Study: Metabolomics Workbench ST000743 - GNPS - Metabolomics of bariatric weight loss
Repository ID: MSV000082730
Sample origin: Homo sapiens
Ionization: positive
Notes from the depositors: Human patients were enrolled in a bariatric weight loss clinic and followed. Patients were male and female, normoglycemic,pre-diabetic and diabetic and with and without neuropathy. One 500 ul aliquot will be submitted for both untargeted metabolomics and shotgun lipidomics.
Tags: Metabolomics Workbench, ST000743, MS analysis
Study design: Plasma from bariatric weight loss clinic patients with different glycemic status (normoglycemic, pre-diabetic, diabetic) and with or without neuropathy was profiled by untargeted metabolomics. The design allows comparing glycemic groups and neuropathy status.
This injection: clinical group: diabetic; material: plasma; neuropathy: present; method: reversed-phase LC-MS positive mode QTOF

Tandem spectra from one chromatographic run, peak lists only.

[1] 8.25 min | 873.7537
"184.0733","13.5"
"815.7007","100.0"
"873.7563","21.3"

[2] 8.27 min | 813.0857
"184.0732","89.6"
"185.0773","9.7"
"264.2689","30.4"
"614.6362","10.6"
"632.6332","58.5"
"787.6326","16.0"
"788.6152","22.0"
"794.6849","100.0"
"795.6945","9.0"
"809.6677","18.2"

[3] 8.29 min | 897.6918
"654.6117","2.6"
"778.6070","11.3"
"837.6835","100.0"
"839.6920","4.7"

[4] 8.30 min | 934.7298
"184.0725","5.4"
"656.5972","13.4"
"876.6868","100.0"
"934.7360","27.5"

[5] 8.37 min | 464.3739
"74.0969","58.4"
"88.1134","6.1"
"102.1300","2.6"
"278.2762","5.8"
"343.0394","6.5"
"429.3823","5.4"
"434.3234","10.9"
"447.1281","12.9"
"447.3513","5.5"
"464.3671","100.0"

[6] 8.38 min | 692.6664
"59.0621","5.6"
"280.2607","3.3"
"301.1403","26.9"
"302.1437","14.6"
"413.2661","34.5"
"414.2696","56.2"
"454.4356","1.5"
"674.6532","3.9"
"675.6525","4.3"
"692.6646","100.0"

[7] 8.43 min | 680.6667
"59.0625","13.6"
"439.2024","2.1"
"495.2644","9.4"
"551.3261","10.9"
"604.6052","5.0"
"607.3910","16.3"
"622.6120","1.2"
"663.4550","52.3"
"680.6678","100.0"

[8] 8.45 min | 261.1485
"98.9754","100.0"
"99.9765","43.0"
"145.0977","12.9"
"158.9928","81.3"
"178.1069","57.4"
"201.0632","30.5"
"244.1252","50.4"
"261.1447","52.1"

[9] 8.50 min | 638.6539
"266.2805","31.9"
"283.2723","19.5"
"339.2883","72.8"
"509.1892","24.0"
"603.5329","52.3"
"620.6263","49.7"
"620.6533","36.0"
"621.3029","100.0"
"621.3228","41.0"
"621.5977","34.3"

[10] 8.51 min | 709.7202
"59.0615","2.1"
"88.1134","17.3"
"604.5748","1.8"
"604.6006","11.4"
"604.6249","2.3"
"606.6401","2.0"
"622.6097","4.2"
"664.4684","1.6"
"692.6730","1.7"
"709.7122","100.0"

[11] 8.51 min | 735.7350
"88.1137","16.1"
"184.0770","1.8"
"264.2622","1.6"
"339.2863","3.5"
"612.5951","3.6"
"630.6077","2.4"
"630.6326","5.6"
"648.6102","4.8"
"718.5092","1.9"
"735.7351","100.0"

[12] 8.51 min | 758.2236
"184.0726","7.5"
"221.0845","2.6"
"281.0511","12.5"
"326.9656","1.2"
"341.0189","6.0"
"355.0674","4.7"
"415.0351","4.7"
"429.0880","7.4"
"503.1064","11.4"
"758.2222","100.0"

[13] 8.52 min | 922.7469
"301.1388","4.9"
"644.5974","71.4"
"757.5906","2.0"
"778.5873","3.1"
"778.6160","6.6"
"837.6599","9.3"
"837.6912","17.0"
"840.7023","4.5"
"893.1708","2.2"
"922.7448","100.0"

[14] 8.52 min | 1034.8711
"282.2745","7.0"
"283.2839","5.3"
"413.2676","14.2"
"414.2661","3.2"
"644.5973","100.0"
"837.6644","4.0"
"837.6920","2.0"
"952.6956","2.2"
"975.0319","3.3"
"1017.8043","17.8"

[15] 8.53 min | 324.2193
"59.0503","5.7"
"88.1081","3.5"
"101.0598","7.4"
"149.0222","48.0"
"205.0843","15.3"
"205.0952","8.0"
"279.1514","53.3"
"282.1433","3.1"
"307.2687","9.7"
"324.2179","100.0"

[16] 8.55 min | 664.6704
"59.0624","11.1"
"440.2108","1.7"
"495.2657","3.0"
"496.2736","8.0"
"551.3312","2.0"
"552.3300","8.6"
"608.3953","10.0"
"629.5349","2.4"
"646.6405","9.0"
"664.6725","100.0"

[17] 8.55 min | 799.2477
"59.0639","4.9"
"149.0248","4.7"
"184.0725","30.3"
"337.2874","4.6"
"391.2805","17.7"
"392.2849","22.7"
"521.4880","3.7"
"658.6235","7.4"
"739.4330","4.4"
"799.2504","100.0"

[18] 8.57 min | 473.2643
"59.0616","9.4"
"59.0719","1.3"
"413.2644","21.3"
"413.2760","11.8"
"413.2859","1.7"
"413.3067","5.2"
"414.2729","3.5"
"473.2658","100.0"

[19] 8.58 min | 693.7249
"88.1132","18.0"
"301.1397","4.2"
"302.1451","4.7"
"413.2681","7.7"
"414.2722","15.0"
"415.2734","13.4"
"606.6120","8.7"
"630.6264","4.2"
"675.6502","6.2"
"693.7243","100.0"

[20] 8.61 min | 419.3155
"71.0885","3.4"
"85.1030","1.2"
"88.1095","1.2"
"121.0229","1.5"
"149.0210","60.3"
"262.0353","6.4"
"275.1648","16.5"
"301.1542","4.6"
"419.3199","100.0"

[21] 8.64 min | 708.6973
"59.0629","6.6"
"88.1116","1.5"
"386.3677","1.6"
"551.3209","2.6"
"632.6371","1.4"
"650.6890","1.4"
"663.4533","1.6"
"673.6255","1.8"
"691.5215","1.7"
"708.6981","100.0"

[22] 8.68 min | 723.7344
"88.1122","18.0"
"264.2683","1.7"
"495.2666","1.5"
"551.3321","2.4"
"607.3889","2.9"
"618.6193","13.2"
"636.6298","5.9"
"663.4558","15.0"
"706.4999","1.6"
"723.7346","100.0"

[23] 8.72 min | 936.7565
"301.1367","2.9"
"658.6120","97.0"
"851.7130","3.3"
"876.6058","2.0"
"878.7086","11.7"
"901.7355","2.7"
"936.7524","100.0"

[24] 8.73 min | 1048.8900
"413.2618","8.9"
"658.6142","100.0"
"1048.8849","86.2"

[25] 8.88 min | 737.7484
"88.1131","25.6"
"264.2688","2.8"
"282.2750","0.6"
"579.5388","0.6"
"614.6123","0.6"
"614.6427","1.0"
"632.6364","20.1"
"650.6461","9.1"
"720.5292","0.8"
"737.7518","100.0"

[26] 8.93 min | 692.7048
"59.0615","9.5"
"301.1416","11.2"
"302.1461","8.1"
"339.3028","1.1"
"413.2672","22.7"
"414.2696","37.0"
"634.6450","1.1"
"657.5743","2.7"
"657.6110","1.1"
"692.7004","100.0"

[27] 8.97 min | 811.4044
"184.0728","19.9"
"185.0773","2.1"
"709.3814","29.7"
"811.4080","100.0"

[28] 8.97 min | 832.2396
"221.0845","3.4"
"281.0513","6.2"
"341.0189","2.1"
"355.0694","19.3"
"415.0386","1.9"
"429.0888","3.3"
"503.1086","3.5"
"649.5205","3.2"
"773.5172","2.7"
"832.2441","100.0"

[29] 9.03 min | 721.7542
"59.0624","16.8"
"88.1126","23.2"
"397.2736","21.7"
"451.2189","8.5"
"580.5398","14.8"
"634.6463","10.4"
"686.6150","4.8"
"721.7564","100.0"

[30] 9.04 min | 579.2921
"301.1413","100.0"
"579.2886","18.6"

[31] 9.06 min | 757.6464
"59.0626","14.4"
"184.0733","100.0"
"367.2426","51.7"
"574.4898","5.6"
"675.6506","67.0"
"698.4902","6.2"
"699.5817","12.4"
"722.6264","56.7"
"735.4156","12.7"
"739.7241","12.8"

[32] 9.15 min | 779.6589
"221.0489","6.6"
"473.3269","9.1"
"474.3343","10.7"
"492.3454","3.3"
"726.6082","5.5"
"743.4642","11.5"
"744.6243","65.9"
"761.7150","2.8"
"762.6401","11.1"
"779.6563","100.0"

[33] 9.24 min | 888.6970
"575.5026","19.5"
"589.4860","30.0"
"591.4981","30.7"
"601.5219","17.4"
"615.4991","13.5"
"617.5158","8.5"
"784.6036","5.3"
"853.7296","4.7"
"871.7358","12.7"
"888.6856","100.0"

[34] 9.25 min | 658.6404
"360.3517","15.8"
"640.6298","100.0"
"658.6481","72.1"

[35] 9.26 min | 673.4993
"358.3445","13.3"
"369.3456","3.2"
"638.6131","100.0"
"638.6738","3.7"
"655.6434","2.8"

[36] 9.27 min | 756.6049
"184.0722","1.4"
"337.2406","10.4"
"360.3575","0.9"
"366.1258","0.8"
"397.2985","2.0"
"416.2979","0.8"
"483.3431","0.8"
"696.5862","21.5"
"697.4735","1.1"
"756.6020","100.0"

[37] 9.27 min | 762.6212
"184.0727","9.4"
"463.3776","15.8"
"465.3886","33.4"
"491.4070","14.1"
"517.4269","9.5"
"545.4559","10.7"
"547.4772","10.1"
"579.5280","11.1"
"601.5192","15.3"
"680.6185","100.0"

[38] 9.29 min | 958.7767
"88.1115","1.8"
"301.1386","18.2"
"649.5157","4.6"
"663.4520","8.5"
"680.4819","1.6"
"680.6193","73.9"
"941.7177","1.5"
"958.7767","100.0"

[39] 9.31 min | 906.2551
"207.0314","0.8"
"221.0831","2.4"
"281.0518","2.7"
"295.1043","1.0"
"341.0152","3.2"
"355.0695","10.1"
"415.0419","1.0"
"429.0869","15.4"
"503.1042","1.0"
"906.2603","100.0"

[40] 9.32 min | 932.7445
"597.4910","1.8"
"611.4695","1.5"
"613.4822","1.4"
"621.4890","20.8"
"623.5054","14.4"
"625.5191","1.7"
"647.4996","1.7"
"897.7045","1.4"
"915.7100","9.8"
"932.7407","100.0"

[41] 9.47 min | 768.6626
"149.1316","1.8"
"151.0758","5.8"
"184.0740","2.7"
"191.1075","4.5"
"205.1223","2.5"
"533.4359","2.5"
"580.4432","3.6"
"627.5374","2.3"
"751.6428","21.0"
"768.6571","100.0"

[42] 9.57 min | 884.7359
"549.4911","5.2"
"571.4752","3.3"
"573.4905","19.6"
"575.5045","24.4"
"577.5182","8.3"
"597.4825","2.4"
"599.5103","4.7"
"601.5148","3.1"
"867.7084","12.2"
"884.7407","100.0"

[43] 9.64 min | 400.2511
"74.1003","4.9"
"88.1133","100.0"
"102.1216","5.8"
"102.1330","5.8"
"186.0752","5.2"
"238.9441","8.8"
"299.0908","13.1"
"311.2913","31.8"
"383.3291","11.1"
"400.2509","45.0"

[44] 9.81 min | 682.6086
"297.2353","3.5"
"367.3312","6.7"
"369.3515","100.0"
"385.3510","8.8"
"553.3345","7.5"
"608.3932","3.7"
"609.4008","10.2"
"665.4589","36.4"
"665.6137","3.8"
"682.6135","45.4"

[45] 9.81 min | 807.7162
"59.0617","4.4"
"184.0738","4.9"
"551.4065","1.8"
"578.5244","1.7"
"579.5285","1.9"
"601.5354","1.5"
"748.5806","2.4"
"789.7781","2.5"
"797.6611","2.2"
"807.7111","100.0"

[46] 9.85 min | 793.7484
"494.4307","32.1"
"495.4404","54.6"
"496.4451","92.5"
"519.4417","51.4"
"520.4451","100.0"
"522.4603","47.3"
"548.4766","67.3"
"575.5031","31.2"
"576.5093","88.5"
"578.5219","38.7"

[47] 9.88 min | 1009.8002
"59.0629","2.8"
"823.6827","2.1"
"849.7132","1.9"
"924.7146","17.4"
"949.6830","5.3"
"949.7381","6.5"
"951.7399","4.9"
"951.7802","1.4"
"973.7325","2.2"
"1009.7994","100.0"

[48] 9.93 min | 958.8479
"88.1122","5.5"
"635.5029","0.7"
"663.4579","0.8"
"873.6924","4.5"
"875.7261","0.6"
"876.7127","12.1"
"900.7126","12.6"
"940.8541","0.7"
"949.7147","0.6"
"958.8351","100.0"

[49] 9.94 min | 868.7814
"311.2383","8.0"
"523.4727","100.0"
"547.4719","16.6"
"549.4879","34.5"
"569.4570","7.5"
"595.4733","34.2"
"597.4876","11.3"
"601.5204","20.4"
"623.5038","27.0"
"851.7155","32.0"

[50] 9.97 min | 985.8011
"59.0628","2.4"
"88.1130","1.8"
"878.7350","0.8"
"900.7172","14.8"
"903.7267","1.3"
"925.7202","12.0"
"926.6959","1.1"
"927.7302","5.3"
"982.6721","0.7"
"985.8049","100.0"

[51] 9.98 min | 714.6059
"161.1323","3.1"
"175.1482","2.7"
"233.2254","2.8"
"367.3414","19.6"
"368.3266","3.0"
"369.3517","100.0"
"385.3333","2.3"
"385.3507","12.4"
"714.6043","83.2"

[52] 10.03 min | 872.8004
"573.4838","29.0"
"574.4902","52.2"
"575.4957","79.6"
"576.5055","72.8"
"577.5084","80.8"
"598.4905","58.5"
"599.4938","74.9"
"601.5085","20.6"
"837.7234","15.7"
"855.7335","100.0"

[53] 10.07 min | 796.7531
"496.4443","46.3"
"497.4474","42.5"
"522.4607","80.6"
"523.4648","100.0"
"524.4744","40.1"
"525.4782","41.7"
"550.4908","51.9"
"551.4946","67.2"
"578.5232","28.7"
"579.5252","43.4"

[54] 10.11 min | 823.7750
"523.4653","42.9"
"524.4717","72.6"
"525.4785","76.3"
"526.4811","53.6"
"548.4745","48.0"
"549.4770","99.9"
"550.4819","100.0"
"551.4930","43.5"
"577.5093","70.7"
"578.5137","79.5"

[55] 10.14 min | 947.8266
"339.2894","14.7"
"601.5193","54.7"
"602.5236","91.2"
"624.5062","17.1"
"625.5192","52.7"
"626.5237","100.0"
"647.5007","15.3"
"648.5065","31.0"
"650.5233","20.6"
"930.7648","61.8"

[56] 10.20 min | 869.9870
"265.2756","51.8"
"266.2697","44.3"
"549.4852","100.0"
"551.5284","51.0"
"574.4940","74.8"
"575.5143","45.6"
"577.5280","65.2"
"587.5914","39.5"
"589.6052","79.1"
"782.5789","45.6"

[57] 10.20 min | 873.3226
"573.4858","40.2"
"574.4901","25.3"
"575.5005","100.0"
"576.5043","52.1"
"577.5163","37.7"
"578.5209","23.5"
"599.5007","88.2"
"600.5056","51.4"
"855.7425","25.1"
"856.7454","39.9"

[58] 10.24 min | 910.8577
"577.5172","33.2"
"589.5194","100.0"
"591.5334","17.9"
"611.5019","28.7"
"613.5133","22.3"
"623.5010","24.4"
"625.5168","18.6"
"637.5201","22.6"
"892.8461","67.2"
"893.7568","56.7"

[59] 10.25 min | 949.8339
"601.5188","22.4"
"602.5227","36.0"
"603.5342","65.4"
"604.5374","100.0"
"626.5225","9.1"
"628.5366","16.3"
"649.5183","27.6"
"650.5228","57.9"
"652.5388","11.4"
"932.7783","49.8"

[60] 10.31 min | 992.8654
"88.1125","5.5"
"575.4971","2.3"
"649.5115","2.7"
"932.7141","2.2"
"932.7588","2.8"
"975.6780","4.6"
"975.7092","2.7"
"975.8055","17.9"
"975.8519","2.0"
"992.8582","100.0"

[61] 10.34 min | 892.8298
"88.1126","10.5"
"551.5089","1.5"
"575.5104","1.5"
"576.5146","1.7"
"577.5200","55.4"
"579.5339","6.3"
"605.5446","1.9"
"827.6689","1.4"
"875.7614","2.1"
"892.8254","100.0"

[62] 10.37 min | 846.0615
"265.2635","28.4"
"473.3503","8.4"
"547.4769","99.8"
"549.4880","100.0"
"551.5052","18.2"
"574.4861","9.3"
"575.4896","37.2"
"601.5165","76.1"
"758.5712","21.4"
"785.6665","21.7"

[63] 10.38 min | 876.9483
"575.5020","44.6"
"576.5051","84.8"
"577.5093","95.1"
"578.5195","81.5"
"579.5234","81.9"
"601.5178","41.9"
"602.5208","88.6"
"603.5236","100.0"
"605.5403","15.9"
"859.7651","48.0"

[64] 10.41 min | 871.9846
"550.4998","60.1"
"573.4908","61.3"
"574.4886","89.2"
"575.4948","95.4"
"598.4830","81.7"
"600.5166","62.7"
"601.5358","58.1"
"854.7039","45.6"
"854.7493","71.6"
"854.8578","100.0"

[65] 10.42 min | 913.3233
"607.8506","3.2"
"608.8616","31.7"
"609.8676","36.9"
"610.8739","29.6"
"611.8803","22.1"
"612.8846","13.1"
"613.8903","5.7"
"894.8663","2.8"
"895.8685","1.7"
"913.3225","100.0"

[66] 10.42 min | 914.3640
"608.8610","10.7"
"609.8663","90.1"
"610.8733","100.0"
"611.8791","79.7"
"612.8854","47.4"
"613.8910","21.1"
"614.8944","2.9"
"895.8673","2.9"
"911.4136","2.5"

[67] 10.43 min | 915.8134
"59.0625","6.6"
"609.8688","2.5"
"610.8733","26.4"
"611.8795","68.6"
"612.8856","55.4"
"613.8904","22.1"
"614.8964","2.7"
"633.6384","2.0"
"897.8762","5.8"
"915.8134","100.0"

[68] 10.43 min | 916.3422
"610.8728","9.4"
"611.8778","64.8"
"612.8844","60.5"
"613.8906","30.7"
"614.8937","4.1"
"913.4109","1.5"
"916.3383","100.0"

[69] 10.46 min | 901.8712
"577.5184","31.3"
"578.5214","48.7"
"599.5022","37.4"
"600.5061","61.6"
"601.5176","68.5"
"602.5202","100.0"
"603.5333","63.1"
"604.5360","94.2"
"628.5372","55.9"
"884.7772","91.3"

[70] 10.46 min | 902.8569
"578.5216","31.1"
"579.5244","31.0"
"600.5056","36.5"
"601.5131","57.6"
"602.5213","76.2"
"603.5261","100.0"
"604.5361","69.6"
"605.5404","78.5"
"629.5412","38.2"
"885.7799","77.7"

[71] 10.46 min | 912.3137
"591.5311","24.2"
"607.8530","15.6"
"608.8595","17.3"
"609.8656","16.7"
"610.8744","12.0"
"611.8789","8.6"
"612.8817","6.1"
"613.5168","5.0"
"894.8612","10.8"
"912.3137","100.0"

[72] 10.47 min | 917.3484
"611.8790","5.7"
"612.8837","57.5"
"613.8910","35.2"
"614.8885","3.7"
"917.3454","100.0"

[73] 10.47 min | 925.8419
"577.5177","18.2"
"578.5219","31.5"
"579.5339","61.6"
"580.5374","100.0"
"604.5357","18.8"
"623.5046","15.8"
"624.5054","33.5"
"651.5359","14.8"
"652.5373","38.1"
"908.7776","35.9"

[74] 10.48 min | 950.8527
"311.2361","8.5"
"341.3041","5.2"
"603.5336","39.6"
"605.5487","100.0"
"627.5330","8.8"
"629.5486","12.8"
"649.5184","35.3"
"651.5331","35.0"
"653.5450","4.7"
"933.7899","32.5"

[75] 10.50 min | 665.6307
"367.3355","2.7"
"368.3401","4.8"
"369.3521","66.7"
"370.3553","100.0"

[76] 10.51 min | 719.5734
"185.0754","2.3"
"351.2292","10.5"
"371.3425","0.8"
"371.3615","0.8"
"695.5613","4.5"
"702.6780","2.3"
"719.5701","100.0"

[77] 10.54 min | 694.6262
"369.3544","4.0"
"370.3553","17.2"
"371.3593","29.3"
"372.3643","20.4"
"373.3672","8.2"
"579.5367","100.0"
"694.6306","18.8"

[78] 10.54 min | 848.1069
"549.4801","48.0"
"549.5062","17.4"
"550.4968","17.9"
"551.4999","24.5"
"574.4952","31.1"
"575.4990","100.0"
"576.4971","14.0"
"577.5052","34.1"
"830.8148","12.6"
"830.8401","12.6"

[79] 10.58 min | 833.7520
"538.5163","2.6"
"549.4846","5.0"
"551.5010","69.4"
"560.5061","3.3"
"562.5226","3.0"
"577.5193","81.2"
"579.5203","2.4"
"604.5247","3.0"
"816.7520","3.4"
"833.7581","100.0"

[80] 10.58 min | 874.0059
"574.4923","31.7"
"575.5004","73.3"
"576.5053","100.0"
"577.5164","29.6"
"578.5212","23.9"
"600.5075","86.3"
"601.5154","21.6"
"602.5172","21.9"
"856.7466","70.9"
"856.8445","27.3"

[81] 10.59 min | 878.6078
"576.5068","18.4"
"577.5166","60.1"
"578.5213","100.0"
"579.5243","96.0"
"580.5374","15.9"
"581.5409","16.5"
"603.5350","31.3"
"604.5379","80.5"
"605.5410","81.5"
"861.7829","12.8"

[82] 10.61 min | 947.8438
"88.1131","100.0"
"89.1155","9.7"
"643.9333","4.7"
"644.9313","3.3"
"944.8617","3.4"

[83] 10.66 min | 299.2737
"96.9537","8.8"
"130.9382","26.8"
"149.1327","10.1"
"186.9984","41.2"
"215.1826","8.4"
"220.9762","7.6"
"243.0573","7.6"
"243.0657","4.0"
"281.2602","4.3"
"299.2715","100.0"

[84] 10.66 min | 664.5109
"243.2064","11.4"
"367.3619","8.9"
"369.3499","100.0"
"496.2519","11.1"
"552.3370","17.7"
"608.4051","16.1"
"629.5370","20.1"
"647.5393","9.3"
"647.6683","6.8"
"664.5011","5.2"

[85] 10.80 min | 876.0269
"263.2382","2.4"
"575.5004","47.1"
"576.5054","93.1"
"577.5207","53.0"
"578.5229","76.3"
"601.5201","41.0"
"602.5214","100.0"
"603.5385","12.6"
"604.5397","8.8"
"858.7664","15.2"

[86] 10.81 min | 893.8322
"578.5212","2.9"
"591.5297","6.4"
"592.5356","10.8"
"593.5469","7.7"
"594.5527","13.6"
"605.5504","5.5"
"606.5557","10.8"
"619.5645","2.2"
"620.5716","4.9"
"893.8320","100.0"

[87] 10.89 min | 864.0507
"563.5398","41.0"
"564.5427","81.6"
"576.5005","2.0"
"577.5199","10.2"
"578.5233","20.7"
"589.5536","43.0"
"590.5567","100.0"
"592.5828","3.0"
"604.5358","4.0"
"846.8015","25.9"

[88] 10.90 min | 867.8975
"253.2527","2.7"
"579.5339","72.8"
"580.5376","100.0"
"865.0501","2.3"

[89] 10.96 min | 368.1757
"88.1133","100.0"
"89.1158","50.2"
"90.1201","8.2"
"102.1280","3.0"
"199.9642","4.0"
"281.1064","2.4"
"323.3182","4.7"
"351.2478","5.9"

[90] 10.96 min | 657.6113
"289.2715","10.6"
"310.0511","2.6"
"369.3495","20.4"
"370.3671","5.2"
"440.3725","3.4"
"440.4063","3.8"
"592.3558","2.9"
"622.4073","2.7"
"622.4333","3.0"
"657.6111","100.0"

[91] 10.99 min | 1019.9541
"369.3508","27.6"
"651.5895","1.1"
"731.6666","1.2"
"737.6853","2.2"
"737.7195","1.0"
"885.8120","1.1"
"912.8071","3.8"
"937.8172","28.4"
"961.8273","2.2"
"1019.9526","100.0"

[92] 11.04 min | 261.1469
"89.0602","30.0"
"98.9747","100.0"
"99.9867","31.8"
"135.1153","9.2"
"140.0034","9.4"
"141.0060","28.3"
"200.0654","45.0"
"201.0128","22.5"

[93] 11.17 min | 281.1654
"121.0297","3.9"
"122.0322","3.5"
"123.0345","3.8"
"149.0229","55.1"
"150.0263","82.3"
"151.0278","100.0"
"205.0856","4.2"
"206.0872","7.0"
"207.0923","18.0"
"281.1667","22.4"

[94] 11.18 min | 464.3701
"74.0987","50.2"
"147.0579","1.8"
"223.0696","4.5"
"246.9974","3.2"
"341.0254","2.8"
"343.0195","5.6"
"431.0824","4.2"
"447.1019","6.9"
"447.2133","4.3"
"464.3761","100.0"

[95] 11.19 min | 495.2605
"102.1261","2.7"
"278.2171","2.8"
"413.2691","100.0"
"477.2303","5.6"
"477.2485","6.5"

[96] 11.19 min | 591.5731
"57.0783","0.8"
"69.0730","2.4"
"247.2015","4.5"
"574.3884","5.1"
"574.4089","9.4"
"589.7061","6.9"
"591.5647","100.0"

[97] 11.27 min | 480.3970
"88.1111","100.0"
"89.1147","32.8"
"89.1262","4.4"
"90.1198","4.9"
"167.9939","31.6"
"281.0374","3.9"
"462.2474","6.2"
"462.2601","9.3"
"463.3787","10.0"

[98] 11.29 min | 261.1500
"98.9753","100.0"
"99.9773","32.7"
"139.9990","15.5"
"141.0087","23.3"
"142.0170","31.2"
"159.0304","41.3"
"159.9966","16.6"
"200.0553","37.0"
"242.9595","30.6"
"242.9738","20.4"

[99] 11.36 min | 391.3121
"71.0868","2.9"
"113.1319","2.5"
"149.0229","100.0"
"167.0335","14.0"
"261.1487","2.7"
"279.1590","8.7"

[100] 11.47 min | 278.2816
"98.9754","27.1"
"121.0251","2.6"
"149.0223","100.0"
"158.0121","52.6"
"159.0148","6.0"
"205.0890","25.7"
"218.0331","8.0"
"218.0744","10.1"
"222.1252","2.4"
"236.1974","3.0"
